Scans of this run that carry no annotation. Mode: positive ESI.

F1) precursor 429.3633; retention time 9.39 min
109.0984:75 111.1148:91 119.0903:101 120.0909:66 121.0652:70 129.0666:75 135.1151:70 137.0991:159 145.1051:70 149.0943:101 163.1093:166 165.0597:143 165.0912:999 166.0942:162 167.0714:274 173.1353:63 176.0824:103 177.0908:178 179.0678:138 191.1050:288 192.1162:75 201.1272:66 203.0983:68 205.0979:89 205.1204:206 219.1466:115 220.1439:80 233.1573:129 303.2301:115 317.2397:131 321.3532:68 362.2887:108 403.3560:68 411.3669:171 427.2976:298 427.3269:181

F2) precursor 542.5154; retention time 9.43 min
87.0443:61 136.1187:53 237.2260:110 240.2704:59 242.2430:44 251.8574:52 252.2713:436 253.2767:88 254.2861:44 266.2372:52 270.2803:355 271.2859:430 272.2548:217 286.9874:55 288.3029:81 311.3044:88 313.2523:66 316.2761:48 320.2830:53 332.3418:48 349.1853:46 371.2357:63 383.1825:48 412.3222:64 452.3454:61 479.3313:61 506.4848:173 519.8603:46 523.4734:44 524.4021:55 524.5071:854 525.5081:423 526.5051:90 540.4818:46 540.5422:195 542.5189:999

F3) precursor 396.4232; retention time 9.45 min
87.0308:112 97.0997:94 101.0605:65 172.1665:141 192.1118:82 200.1917:62 201.1713:65 201.2052:109 255.2293:80 261.0958:65 272.1313:59 281.0774:62 284.2924:71 299.1648:97 313.0395:56 327.1977:62 353.2332:62 363.0999:82 378.3340:127 379.3112:56 396.4183:999

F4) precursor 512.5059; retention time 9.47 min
82.0664:110 99.0798:76 142.0287:58 157.1254:113 162.0493:96 176.9610:65 190.8973:76 215.1576:58 241.2745:130 242.2458:402 244.2346:62 252.2644:89 253.2701:58 261.1703:103 270.2842:268 282.2708:89 283.1761:151 285.2690:82 288.2957:189 307.1689:69 311.1719:137 360.2941:76 411.2218:106 429.2095:65 467.3889:100 476.4896:106 487.2837:113 494.4996:412 495.4118:62 495.4982:199 509.5440:79 509.5870:69 510.2722:96 510.3954:258 510.5578:148 512.5078:999

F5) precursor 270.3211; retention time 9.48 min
85.1030:999 97.0980:489 107.0619:646 167.0674:450 183.0401:529 225.2399:685

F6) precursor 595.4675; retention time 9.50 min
76.0762:64 87.0423:40 99.1143:60 102.0401:72 117.0909:56 121.9584:74 140.0677:42 140.9961:42 153.0889:42 183.2091:40 215.1427:72 233.1661:44 234.1833:40 243.2229:54 265.1766:64 268.8256:64 284.2665:46 299.3069:46 310.3113:212 311.2953:56 323.2535:42 343.2541:62 359.2235:50 502.4648:52 519.4507:42 558.4957:42 565.4359:50 581.4273:72 592.3636:92 592.4265:52 592.4528:64 593.1479:52 593.4669:42 593.6112:74 593.9008:64 595.4646:999

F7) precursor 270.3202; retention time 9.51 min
99.0776:66 270.3182:999

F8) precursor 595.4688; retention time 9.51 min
87.0450:184 95.0819:72 107.0826:65 111.1156:93 113.0616:68 121.1073:106 217.1094:112 221.1386:81 229.0362:81 229.1976:56 235.1709:93 236.2420:87 264.2727:90 269.9748:84 282.2788:81 283.2729:93 306.1856:68 309.0747:112 311.2965:68 317.3242:68 337.3551:56 357.2951:128 376.7916:109 381.3762:81 465.1873:87 487.2576:78 509.1781:68 540.4588:65 574.3495:90 575.4846:59 578.5393:59 592.4777:72 593.3395:68 593.4771:96 593.6046:205 595.4692:999

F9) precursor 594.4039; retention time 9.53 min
81.0717:66 87.0402:61 89.0591:77 101.0594:69 118.0925:72 133.0937:69 162.0597:69 164.1550:90 177.1096:80 185.1125:80 227.1963:66 228.2039:112 243.1194:96 269.2201:72 283.2595:149 284.2642:56 294.2729:66 309.3280:112 310.3119:197 311.2392:66 311.3194:74 313.2605:56 356.0592:77 364.9725:61 384.8015:104 392.0093:66 473.2927:82 474.3664:72 486.3058:58 576.5549:58 590.5351:82 591.4502:125 591.9301:69 592.4290:242 592.4550:215 594.4058:999

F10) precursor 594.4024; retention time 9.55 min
100.0891:89 173.1274:66 199.1721:71 211.9171:61 227.1982:145 232.9343:63 255.2301:254 281.2827:68 283.2613:157 291.1932:71 299.1142:84 309.3282:81 310.3081:162 311.3018:63 313.2763:157 314.2458:71 321.2761:76 387.1209:63 391.2825:68 553.3801:81 578.5345:58 591.5186:68 591.6110:71 591.9343:256 592.4124:91 592.4801:81 592.8400:61 594.4023:999

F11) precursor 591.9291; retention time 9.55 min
80.9471:279 81.0293:230 109.1073:346 144.0792:500 196.0853:365 199.1696:240 212.2124:259 221.1528:423 227.2009:307 255.2327:509 257.9214:230 281.2979:230 283.2613:999 288.1465:375 309.3239:250 310.3153:682 313.7288:250 324.3475:221 338.3403:279 339.2854:250 402.0635:240 521.3121:221 543.3349:240 571.4330:230 580.4713:269 588.5411:692 589.3644:615 589.4337:365 589.5625:567 590.3853:230 591.9287:250

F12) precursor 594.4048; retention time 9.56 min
145.0869:74 147.1059:32 194.9952:52 196.8087:40 227.2050:197 228.2075:68 239.2381:34 255.2363:164 265.2483:34 273.1768:35 282.2812:31 283.2616:248 295.3145:32 301.7024:45 309.3436:36 311.3063:45 313.2712:148 323.2149:54 329.7430:48 349.2692:43 424.1228:34 429.3726:31 449.2702:36 479.2956:32 573.3569:34 578.5249:36 591.3542:41 591.9203:95 592.3811:53 592.4257:186 592.8925:63 594.4046:999

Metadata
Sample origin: Homo sapiens
Mass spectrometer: maXis impact HD
Preparation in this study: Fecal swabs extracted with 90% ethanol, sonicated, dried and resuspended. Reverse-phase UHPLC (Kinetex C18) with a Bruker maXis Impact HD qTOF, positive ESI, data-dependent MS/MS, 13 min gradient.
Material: stool (fecal swab)
Extract: 90% ethanol-water
Method: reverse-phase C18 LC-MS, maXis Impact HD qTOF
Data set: American Gut Phase 1 - Metabolomics
Accession: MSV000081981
